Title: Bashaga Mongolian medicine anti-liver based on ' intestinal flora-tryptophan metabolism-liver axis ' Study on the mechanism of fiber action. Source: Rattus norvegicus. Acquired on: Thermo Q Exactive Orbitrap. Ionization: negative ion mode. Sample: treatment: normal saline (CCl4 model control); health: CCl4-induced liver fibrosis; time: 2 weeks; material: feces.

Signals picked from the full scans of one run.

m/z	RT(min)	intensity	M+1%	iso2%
243.1962	8.25	2.1e5	-	-
361.2748	8.25	1.6e5	-	-
252.9161	8.25	7.3e4	-	-
529.3206	8.25	6.8e4	-	-
161.8489	8.25	5.0e4	-	-
332.1738	8.25	3.9e4	-	-
244.8844	8.25	3.4e4	-	-
626.4713	8.25	3.0e4	-	-
441.2680	8.25	2.9e4	-	-
129.0181	8.25	2.7e4	-	-
229.8740	8.25	2.6e4	-	-
113.0231	8.25	2.5e4	-	-
624.4553	8.25	2.3e4	-	-
232.9313	8.25	2.1e4	-	-
525.3211	8.28	1.1e5	-	-
127.8690	8.28	9.7e4	-	-
533.2578	8.28	6.0e4	-	-
234.8554	8.28	5.6e4	-	-
508.3197	8.28	4.4e4	-	-
479.2837	8.28	4.3e4	-	-
119.9063	8.28	2.7e4	-	-
131.0702	8.28	2.2e4	-	-
298.1562	8.28	2.2e4	-	-
395.7807	8.28	2.1e4	-	-
496.1029	8.28	2.0e4	-	-
129.0545	8.28	2.0e4	-	-
100.9323	8.32	3.8e5	-	-
450.2683	8.32	1.7e5	-	-
221.8420	8.32	7.8e4	-	-
295.2278	8.32	4.9e4	-	-
371.2261	8.32	2.5e4	-	-
241.7576	8.32	2.4e4	-	-
260.9163	8.32	2.1e4	-	-
215.0013	8.32	1.4e4	-	-
349.2748	8.36	3.2e5	-	-
471.3478	8.36	1.0e5	-	-
535.3093	8.36	5.0e4	-	-
305.1759	8.36	4.3e4	-	-
493.2636	8.36	3.3e4	-	-
218.8531	8.36	2.3e4	-	-
529.3526	8.36	2.3e4	-	-
375.2540	8.39	3.5e5	22	-
554.3178	8.39	1.2e5	-	-
433.2958	8.39	1.1e5	-	-
209.8332	8.39	6.4e4	-	-
491.3222	8.39	4.7e4	-	-
473.3620	8.39	3.6e4	-	-
487.3431	8.39	2.4e4	-	-
445.2945	8.39	2.4e4	-	-
138.0185	8.39	2.2e4	-	-
399.2537	8.43	3.6e5	28	-
299.0957	8.43	2.9e5	-	-
431.3165	8.43	2.1e5	33	-
125.8720	8.43	1.3e5	-	-
469.2571	8.43	7.5e4	29	-
189.8504	8.43	2.8e4	-	-
128.8768	8.43	2.3e4	-	-
339.2540	8.47	2.2e5	-	-
205.8390	8.47	1.7e5	-	-
215.8680	8.47	1.5e5	-	-
647.3620	8.47	1.4e5	46	-
257.2122	8.47	1.4e5	-	-
217.8651	8.47	1.0e5	-	-
242.8873	8.47	8.6e4	-	-
232.8583	8.47	8.5e4	-	-
225.8968	8.47	8.0e4	-	-
343.2490	8.47	5.9e4	-	-
229.9156	8.47	5.3e4	-	-
340.8544	8.47	4.4e4	-	-
159.8591	8.47	3.9e4	-	-
407.2802	8.47	2.9e4	-	-
166.8908	8.47	2.9e4	-	-
142.8749	8.47	2.8e4	-	-
299.8247	8.47	2.7e4	-	-
117.0181	8.47	2.3e4	-	-
387.2541	8.47	1.9e4	-	-
157.9303	8.47	1.9e4	-	-
122.8952	8.47	1.3e4	-	-
477.3586	8.50	4.2e5	32	-
458.0666	8.50	7.6e4	-	-
456.0698	8.50	7.6e4	-	-
541.3198	8.50	4.1e4	-	-
553.3159	8.50	3.9e4	-	-
499.3091	8.50	3.0e4	-	-
401.0884	8.50	2.4e4	-	-
189.8649	8.50	1.6e4	-	-
116.9200	8.54	2.9e5	-	-
342.2648	8.54	2.4e5	-	-
507.3169	8.54	2.2e5	31	-
106.0398	8.54	1.8e5	-	-
463.3795	8.54	1.1e5	32	-
271.2279	8.54	8.3e4	-	-
625.4680	8.54	7.1e4	-	-
130.0399	8.54	5.5e4	-	-
551.3954	8.54	3.0e4	-	-
495.3691	8.54	2.8e4	-	-
475.2157	8.57	3.5e5	-	-
560.1928	8.57	2.5e5	-	-
538.1289	8.57	2.4e5	-	-
536.1320	8.57	1.9e5	-	-
